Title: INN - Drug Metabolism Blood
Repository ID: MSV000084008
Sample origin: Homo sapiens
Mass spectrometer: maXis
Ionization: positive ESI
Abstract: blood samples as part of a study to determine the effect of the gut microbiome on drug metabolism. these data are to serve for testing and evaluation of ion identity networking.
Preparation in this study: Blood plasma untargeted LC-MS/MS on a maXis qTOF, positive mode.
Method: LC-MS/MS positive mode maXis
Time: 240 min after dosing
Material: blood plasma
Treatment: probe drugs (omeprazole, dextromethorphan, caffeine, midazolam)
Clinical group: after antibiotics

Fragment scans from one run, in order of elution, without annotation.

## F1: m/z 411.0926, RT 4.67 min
m/e              INTENSITY [%]
80.947           8
223.163          6
273.078          11
301.061          8
314.793          8
331.296          6
337.082          5
349.220          11
351.056          7
354.268          7
374.771          5
376.357          6
409.284          5
411.093          100

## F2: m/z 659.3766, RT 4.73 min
m/e              INTENSITY [%]
111.044          12
111.113          11
141.075          11
185.046          13
242.937          14
291.241          12
483.340          81
484.343          48
537.250          11
562.415          11
573.360          11
618.262          11
627.340          11
659.387          100

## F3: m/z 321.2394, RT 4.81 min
m/e              INTENSITY [%]
83.021           9
177.165          9
243.216          8
263.165          5
282.313          6
302.214          9
318.830          5
319.217          28
321.236          100

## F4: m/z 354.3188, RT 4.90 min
m/e              INTENSITY [%]
75.028           8
79.023           10
97.048           9
113.073          8
131.089          11
149.098          13
215.186          9
294.204          7
314.292          12
315.187          8
331.302          100
332.305          17
349.313          11
354.315          43

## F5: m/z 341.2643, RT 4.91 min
m/e              INTENSITY [%]
77.006           9
143.964          4
172.138          6
216.928          8
221.916          6
240.230          10
251.234          6
263.238          6
271.963          6
274.092          7
298.282          9
301.838          6
339.259          5
341.265          100

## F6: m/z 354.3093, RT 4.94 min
m/e              INTENSITY [%]
77.006           21
99.062           12
117.072          28
131.087          20
210.762          13
299.241          12
313.299          37
321.258          13
331.302          100
332.309          24
334.131          14
349.321          24
351.806          14
352.283          13

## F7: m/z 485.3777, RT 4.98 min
m/e              INTENSITY [%]
132.991          46
171.136          57
177.162          46
195.122          70
235.240          46
263.236          57
347.247          51
385.311          53
425.278          54
431.357          100
447.343          90
467.382          83
472.153          59
483.387          48

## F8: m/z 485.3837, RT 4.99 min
m/e              INTENSITY [%]
287.198          49
289.225          77
319.259          58
347.195          61
347.257          100
368.839          48
389.319          51
393.291          53
405.337          51
439.170          48
465.362          95
467.336          51
467.374          49
483.308          53

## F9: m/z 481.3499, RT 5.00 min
m/e              INTENSITY [%]
168.144          10
251.154          8
252.065          10
289.256          9
291.235          11
299.251          13
305.210          12
339.248          15
405.328          23
411.320          11
445.333          13
463.362          13
479.360          11
481.352          100

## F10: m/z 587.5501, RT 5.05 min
m/e              INTENSITY [%]
80.950           11
246.151          11
274.081          13
299.144          25
530.044          11
533.312          13
549.309          10
552.481          10
553.336          11
556.193          11
572.339          10
573.040          13
573.539          11
587.549          100

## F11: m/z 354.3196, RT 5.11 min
m/e              INTENSITY [%]
75.029           10
77.007           12
95.018           12
118.972          8
147.085          11
295.283          11
296.279          8
313.292          31
331.305          100
332.303          34
333.304          11
349.313          10
350.317          11
354.321          27

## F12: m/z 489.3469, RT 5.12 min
m/e              INTENSITY [%]
123.083          12
151.005          7
209.114          7
231.174          7
244.224          10
281.184          8
315.261          8
446.138          7
451.282          24
462.371          7
470.294          8
473.357          7
487.351          10
489.354          100

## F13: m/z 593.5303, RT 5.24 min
m/e              INTENSITY [%]
126.966          11
175.116          12
279.229          12
306.275          10
314.293          10
410.121          11
533.325          14
558.375          9
568.323          11
575.525          22
576.442          11
590.328          10
591.281          13
593.531          100

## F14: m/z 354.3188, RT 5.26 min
m/e              INTENSITY [%]
75.028           15
77.008           21
99.061           13
113.079          13
114.095          11
125.126          11
145.103          16
147.082          10
295.279          9
313.294          33
331.302          100
332.305          41
349.314          10
354.319          49

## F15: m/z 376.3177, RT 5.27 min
m/e              INTENSITY [%]
83.087           7
243.940          6
253.060          10
258.817          5
333.305          10
334.176          5
337.178          8
339.148          6
376.313          100

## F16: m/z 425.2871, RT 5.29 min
m/e              INTENSITY [%]
96.919           5
135.119          6
157.995          5
191.066          4
235.208          4
237.215          4
240.968          5
274.258          5
323.998          6
369.316          6
387.308          6
388.655          5
405.339          4
425.289          100

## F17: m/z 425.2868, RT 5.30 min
m/e              INTENSITY [%]
83.089           12
147.116          7
170.896          7
184.888          7
235.242          12
251.886          7
255.148          7
270.860          10
280.005          10
309.122          10
338.921          7
388.321          9
423.265          7
425.287          100

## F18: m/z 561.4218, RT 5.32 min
m/e              INTENSITY [%]
126.944          11
247.168          11
262.232          11
281.300          16
293.125          11
310.307          12
310.338          13
431.328          11
469.875          11
490.989          12
541.218          11
558.368          19
559.385          21
561.415          100

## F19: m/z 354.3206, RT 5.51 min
m/e              INTENSITY [%]
77.005           15
111.119          8
113.076          28
127.097          13
131.089          14
154.105          9
205.924          7
303.274          9
313.294          26
314.293          9
331.255          9
331.306          100
332.307          11
354.320          58

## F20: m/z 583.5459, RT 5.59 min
m/e              INTENSITY [%]
129.070          36
299.143          87
311.290          43
361.229          100
433.873          35
450.182          45
497.346          36
515.298          37
549.275          36
565.535          57
568.424          36
580.502          36
581.677          36
583.543          61

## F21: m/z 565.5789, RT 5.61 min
m/e              INTENSITY [%]
215.014          11
281.297          27
282.278          67
283.281          54
299.303          29
310.308          45
311.311          18
327.337          34
339.253          69
365.147          14
375.199          13
529.381          11
563.377          41
563.435          100

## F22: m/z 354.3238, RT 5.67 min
m/e              INTENSITY [%]
75.028           6
77.006           14
93.036           7
99.062           9
113.083          10
117.075          8
129.071          9
131.088          14
295.278          9
313.289          25
314.287          10
331.302          100
332.304          18
333.264          6

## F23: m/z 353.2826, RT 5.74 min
m/e              INTENSITY [%]
80.946           14
129.070          9
172.084          17
196.826          5
266.134          10
301.284          8
313.293          20
331.231          7
331.302          17
351.221          6
353.280          100

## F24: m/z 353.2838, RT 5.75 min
m/e              INTENSITY [%]
77.008           4
129.113          5
145.107          4
153.162          4
156.184          6
170.129          4
226.010          4
234.089          4
313.217          6
313.314          5
325.014          4
331.299          4
351.244          4
353.281          100

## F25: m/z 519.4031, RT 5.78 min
m/e              INTENSITY [%]
237.149          4
239.161          100
240.166          14
257.166          2
303.229          16
304.229          2
321.251          2
517.393          9
519.400          75

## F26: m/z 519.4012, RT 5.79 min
m/e              INTENSITY [%]
208.866          5
231.176          4
239.161          100
240.164          10
241.173          7
257.177          4
280.194          6
303.231          40
304.228          4
501.401          4
503.419          8
505.434          4
517.366          12
519.401          97

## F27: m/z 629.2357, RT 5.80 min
m/e              INTENSITY [%]
268.979          4
331.104          100
332.108          21
337.173          6
343.107          13
344.114          7
429.172          5
445.131          6
560.647          6
563.376          9
615.465          5
626.301          8
626.403          5
629.235          55

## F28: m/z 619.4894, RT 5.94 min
m/e              INTENSITY [%]
241.960          5
247.928          5
337.233          5
339.253          23
340.254          15
351.963          6
413.978          5
475.990          6
477.990          5
539.938          5
540.006          45
558.024          10
617.467          28
619.490          100

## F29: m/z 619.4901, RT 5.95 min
m/e              INTENSITY [%]
243.941          7
287.951          6
289.942          6
311.950          12
337.238          7
339.250          29
340.250          6
475.988          10
477.990          12
496.303          7
540.006          38
558.023          6
617.476          29
619.490          100

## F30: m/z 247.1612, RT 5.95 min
m/e              INTENSITY [%]
80.951           10
124.088          100
125.093          5
165.092          5
165.112          17
235.888          4

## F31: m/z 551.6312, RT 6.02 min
m/e              INTENSITY [%]
107.966          9
140.891          14
231.094          10
231.246          11
244.850          9
279.280          10
282.276          11
298.343          10
336.901          9
342.776          10
352.013          12
430.687          9
535.516          9
551.632          100

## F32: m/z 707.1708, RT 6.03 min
m/e              INTENSITY [%]
169.136          3
209.026          5
297.075          3
299.068          3
331.099          3
373.099          3
571.426          3
574.610          3
623.424          3
644.003          3
660.805          3
703.531          3
705.525          3
707.167          100

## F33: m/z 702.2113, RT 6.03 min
m/e              INTENSITY [%]
83.087           13
147.066          13
153.811          13
267.991          13
281.049          17
299.063          35
355.068          96
371.100          100
372.097          18
373.105          21
429.077          20
430.308          12
446.115          28
582.393          15

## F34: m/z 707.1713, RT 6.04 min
m/e              INTENSITY [%]
80.951           3
223.058          2
227.033          2
239.096          2
266.997          2
301.062          2
343.015          2
355.067          2
356.074          3
358.074          2
361.028          3
373.094          4
374.096          3
707.169          100

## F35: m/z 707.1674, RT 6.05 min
m/e              INTENSITY [%]
119.961          2
167.056          2
287.011          2
299.078          2
301.064          2
356.065          3
357.065          5
358.060          2
371.101          3
373.110          3
431.084          2
608.665          2
705.557          2
707.167          100

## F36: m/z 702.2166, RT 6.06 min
m/e              INTENSITY [%]
223.065          38
225.048          27
281.050          31
287.011          24
341.013          35
355.070          100
356.076          46
357.069          21
360.033          22
371.099          93
372.107          38
429.085          38
430.096          34
445.113          28

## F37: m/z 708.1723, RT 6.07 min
m/e              INTENSITY [%]
115.114          13
249.915          9
267.003          8
271.098          9
290.944          9
318.998          8
466.982          9
494.818          8
511.206          9
528.488          9
559.527          10
585.490          9
636.886          11
708.179          100

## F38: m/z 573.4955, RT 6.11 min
m/e              INTENSITY [%]
81.030           12
82.944           11
115.078          9
221.077          9
251.132          10
252.850          11
287.216          17
315.267          11
453.363          9
474.844          8
557.475          9
571.409          8
571.453          13
573.492          100

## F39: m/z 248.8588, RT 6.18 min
m/e              INTENSITY [%]
80.950           14
82.946           5
109.098          9
124.085          100
125.090          16
148.084          10
162.908          6
206.140          10
247.164          13

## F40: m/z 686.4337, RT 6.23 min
m/e              INTENSITY [%]
150.024          45
226.129          45
264.850          48
325.868          40
389.206          46
414.970          54
437.932          42
464.952          52
472.710          50
514.615          39
521.675          55
554.871          40
629.237          42
686.435          100

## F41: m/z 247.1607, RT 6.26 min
m/e              INTENSITY [%]
80.952           6
86.043           6
107.968          3
124.044          3
124.088          100
125.086          5
147.915          4
148.088          14
149.090          5
181.976          5
183.972          5
189.115          6
206.141          8
247.164          5

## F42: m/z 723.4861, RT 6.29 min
m/e              INTENSITY [%]
160.123          3
223.885          3
251.038          2
327.086          3
495.271          4
551.332          6
552.337          4
607.384          3
608.401          4
663.455          14
664.456          4
685.436          100
686.439          24
687.449          5

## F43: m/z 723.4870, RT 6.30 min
m/e              INTENSITY [%]
439.206          4
495.266          8
496.282          4
551.317          4
552.326          3
607.389          10
608.384          4
663.455          13
664.447          3
664.498          2
685.435          100
686.437          39
687.441          8

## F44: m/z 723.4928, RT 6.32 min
m/e              INTENSITY [%]
383.140          3
439.205          3
495.267          4
551.331          5
607.386          6
608.392          3
663.456          13
664.452          9
685.435          100
686.440          29
687.437          5

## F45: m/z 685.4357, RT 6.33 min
m/e              INTENSITY [%]
685.231          1
685.437          100

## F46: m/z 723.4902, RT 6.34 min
m/e              INTENSITY [%]
439.202          3
495.261          6
551.324          4
607.394          8
663.453          13
664.463          4
685.361          3
685.436          100
686.438          32
687.443          5

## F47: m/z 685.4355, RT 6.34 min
m/e              INTENSITY [%]
685.287          1
685.436          100
685.661          1

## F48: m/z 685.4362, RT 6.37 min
m/e              INTENSITY [%]
685.173          1
685.317          1
685.437          100

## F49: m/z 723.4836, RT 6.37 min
m/e              INTENSITY [%]
495.264          5
551.330          5
552.331          2
607.390          8
663.453          14
664.456          7
665.459          3
685.436          100
686.439          31
687.440          7

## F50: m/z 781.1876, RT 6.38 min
m/e              INTENSITY [%]
116.110          4
123.090          4
147.065          4
223.065          5
297.083          5
300.065          9
355.070          8
359.023          4
361.037          4
371.103          4
373.102          6
430.090          6
779.229          4
781.189          100

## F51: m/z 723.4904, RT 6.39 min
m/e              INTENSITY [%]
439.203          4
495.266          4
551.323          4
552.328          2
607.394          9
608.387          2
663.399          4
663.451          11
664.458          5
665.463          2
685.436          100
686.440          30
687.447          6

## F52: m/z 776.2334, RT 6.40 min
m/e              INTENSITY [%]
223.064          36
297.079          26
299.060          28
355.067          99
356.070          20
357.068          29
359.029          24
371.102          100
372.106          43
415.050          19
445.121          46
446.119          19
447.113          20
519.126          23

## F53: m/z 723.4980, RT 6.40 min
m/e              INTENSITY [%]
383.135          3
495.268          7
551.328          9
607.394          6
608.391          5
663.457          13
664.460          6
685.436          100
686.441          22
687.443          8

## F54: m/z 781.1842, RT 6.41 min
m/e              INTENSITY [%]
223.067          5
299.058          7
355.069          15
356.075          10
357.064          7
371.101          10
372.097          6
373.097          6
429.084          10
445.119          5
447.124          4
505.105          4
663.451          5
781.186          100

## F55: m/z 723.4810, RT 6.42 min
m/e              INTENSITY [%]
439.200          3
495.266          6
551.327          9
607.393          8
608.393          6
663.452          15
664.462          7
685.437          100
686.439          39
687.443          7

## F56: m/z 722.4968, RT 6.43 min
m/e              INTENSITY [%]
495.266          7
551.328          5
552.334          2
553.340          3
607.391          11
608.390          5
663.454          21
664.457          9
665.467          3
685.438          100
686.439          28
687.437          4

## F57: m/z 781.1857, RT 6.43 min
m/e              INTENSITY [%]
114.065          9
209.006          9
224.072          8
233.037          9
302.062          8
355.062          12
358.074          7
372.101          8
373.101          13
400.734          11
439.200          11
446.112          7
524.135          8
781.188          100

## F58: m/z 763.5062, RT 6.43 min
m/e              INTENSITY [%]
80.949           18
101.071          100
158.960          15
171.922          12
267.008          10
323.004          10
460.716          10
526.961          11
541.418          10
556.774          14
650.534          11
699.715          10
707.169          10
716.140          10

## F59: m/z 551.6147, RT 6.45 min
m/e              INTENSITY [%]
203.025          68
206.900          54
235.132          64
302.795          73
324.160          77
349.266          68
354.985          57
368.969          100
385.176          57
484.320          50
495.028          75
531.337          50
549.318          62
549.369          48

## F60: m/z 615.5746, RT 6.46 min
m/e              INTENSITY [%]
192.938          9
226.958          9
278.806          11
284.908          10
309.780          9
339.254          10
424.757          10
447.966          10
459.865          10
559.550          10
569.133          8
613.352          10
613.524          11
615.583          100
